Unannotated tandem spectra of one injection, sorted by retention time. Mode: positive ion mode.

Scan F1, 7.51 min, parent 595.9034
-----
103.0468, 35%
103.0804, 22%
117.0974, 51%
131.0769, 72%
142.9433, 14%
175.1392, 68%
233.1787, 21%
255.1631, 15%
303.1400, 18%
361.1822, 23%
371.2432, 14%
403.2339, 19%
419.2305, 29%
457.3270, 21%
462.2706, 23%
477.2792, 22%
487.3245, 15%
525.3353, 23%
561.3550, 16%
562.3709, 100%
562.8717, 81%
563.3731, 27%
569.3785, 42%
569.8794, 46%
592.3961, 22%
592.8959, 17%
593.3571, 29%
594.2862, 14%
594.3533, 30%
-----

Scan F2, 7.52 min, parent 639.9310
-----
115.0827, 16%
117.0975, 43%
131.0759, 31%
165.0949, 31%
166.0957, 14%
175.1374, 43%
233.1779, 13%
391.2065, 13%
449.2374, 13%
507.2795, 19%
565.3149, 20%
606.3958, 97%
606.9035, 44%
607.3956, 16%
613.4049, 36%
613.9060, 18%
614.4025, 25%
624.3685, 13%
636.4213, 100%
636.9262, 43%
-----

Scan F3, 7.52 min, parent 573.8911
-----
95.0915, 12%
99.0875, 16%
115.0841, 10%
117.0945, 26%
131.0764, 63%
157.1292, 16%
175.1410, 20%
177.1180, 11%
233.1833, 21%
317.1602, 13%
322.1104, 11%
371.2553, 12%
433.2427, 17%
540.3060, 21%
540.3550, 100%
540.8648, 53%
541.3629, 28%
547.3655, 30%
547.8773, 13%
570.8588, 10%
572.3343, 23%
-----

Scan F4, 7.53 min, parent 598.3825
-----
81.0376, 1%
99.0878, 1%
103.0474, 1%
115.0813, 1%
117.0967, 3%
131.0759, 1%
157.1269, 1%
175.1389, 2%
233.1795, 1%
255.1630, 1%
303.1423, 1%
313.2050, 1%
361.1872, 1%
371.2453, 1%
419.2281, 2%
420.2278, 1%
477.2678, 1%
478.2749, 1%
535.3082, 1%
562.3696, 4%
562.8732, 2%
563.3779, 1%
569.3847, 2%
569.8818, 2%
593.3461, 1%
596.8767, 1%
598.3832, 100%
-----

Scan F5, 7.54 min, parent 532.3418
-----
117.0959, 2%
131.0765, 6%
132.0800, 2%
496.3329, 43%
496.8340, 25%
497.3365, 8%
497.8397, 2%
532.3427, 100%
-----

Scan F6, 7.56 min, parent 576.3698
-----
99.0878, 1%
103.0460, 1%
103.0810, 1%
115.0809, 1%
117.0970, 2%
131.0782, 1%
157.1289, 1%
175.1375, 1%
176.1424, 1%
233.1785, 1%
255.1620, 1%
313.2042, 1%
317.1606, 1%
375.1997, 2%
376.2043, 1%
389.2470, 1%
433.2385, 1%
447.2997, 1%
491.2824, 2%
505.3402, 1%
540.3577, 2%
540.8628, 2%
541.3569, 1%
547.3694, 2%
547.8660, 2%
548.3672, 1%
549.3243, 1%
573.3583, 1%
576.3688, 100%
-----

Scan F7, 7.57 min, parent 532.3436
-----
131.0758, 6%
201.1043, 2%
331.2149, 2%
496.3318, 39%
496.8362, 24%
497.3356, 10%
497.8405, 3%
532.3430, 100%
-----

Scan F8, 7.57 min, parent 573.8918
-----
99.0878, 33%
103.0443, 43%
108.0948, 23%
115.0814, 33%
117.0968, 79%
131.0754, 59%
157.1280, 22%
175.1397, 72%
176.1392, 18%
233.1806, 30%
291.2211, 21%
294.1147, 20%
331.2086, 19%
371.2461, 18%
375.1995, 67%
389.2541, 36%
429.2881, 17%
433.2383, 39%
434.2447, 22%
487.3246, 17%
491.2843, 78%
540.3553, 81%
540.8666, 42%
547.3684, 100%
547.8681, 40%
549.3259, 46%
-----

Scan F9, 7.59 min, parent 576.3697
-----
87.0511, 1%
99.0858, 1%
103.0447, 1%
103.0818, 1%
115.0817, 1%
117.0970, 2%
131.0764, 1%
157.1262, 1%
175.1380, 2%
276.0742, 1%
313.1987, 1%
317.1610, 1%
331.2137, 1%
371.2477, 1%
375.1960, 1%
376.2057, 1%
389.2552, 1%
433.2435, 1%
487.3303, 1%
491.2850, 2%
540.3588, 2%
540.8638, 1%
541.3578, 1%
547.3662, 2%
547.8636, 1%
548.3654, 1%
549.3214, 1%
573.3571, 1%
574.3978, 1%
576.3691, 100%
-----

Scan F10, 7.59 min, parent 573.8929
-----
99.0864, 32%
103.0460, 48%
108.0937, 37%
117.0986, 83%
131.0776, 49%
133.0926, 20%
153.1316, 22%
157.1094, 20%
161.0857, 25%
175.1377, 77%
233.1789, 47%
234.1817, 25%
255.1613, 27%
294.1176, 24%
317.1655, 20%
331.2157, 23%
371.2466, 20%
375.2009, 66%
389.2581, 26%
433.2405, 37%
491.2828, 59%
492.2905, 20%
540.3555, 56%
540.8637, 69%
547.3633, 100%
547.8658, 68%
548.3736, 28%
549.3257, 53%
550.3341, 20%
570.8701, 26%
571.3929, 19%
572.3422, 20%
-----

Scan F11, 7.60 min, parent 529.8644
-----
131.0755, 15%
230.1199, 5%
259.1435, 5%
389.2505, 5%
403.2388, 4%
496.3319, 100%
496.8368, 51%
497.3373, 7%
-----

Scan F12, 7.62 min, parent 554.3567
-----
115.0821, 1%
117.0608, 1%
117.0969, 3%
175.1365, 1%
313.1994, 1%
331.1726, 1%
389.2207, 1%
390.2220, 1%
429.2873, 1%
447.2913, 1%
487.3221, 1%
505.2966, 1%
518.3534, 1%
518.8455, 2%
525.3534, 4%
525.8539, 4%
551.3479, 1%
552.3653, 1%
554.3568, 100%
-----

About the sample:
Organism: Mus musculus
Instrument: impact
Sample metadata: health: Chagas disease (infected); treatment: Trypanosoma cruzi infection (CL+Luc); infection phase: post; extract: 50% methanol; material: feces; time: day 64 post-infection; latitude and longitude as deposited: 32.84 N, 117.26 W; method: LC-MS C18 positive ESI, maXis Impact
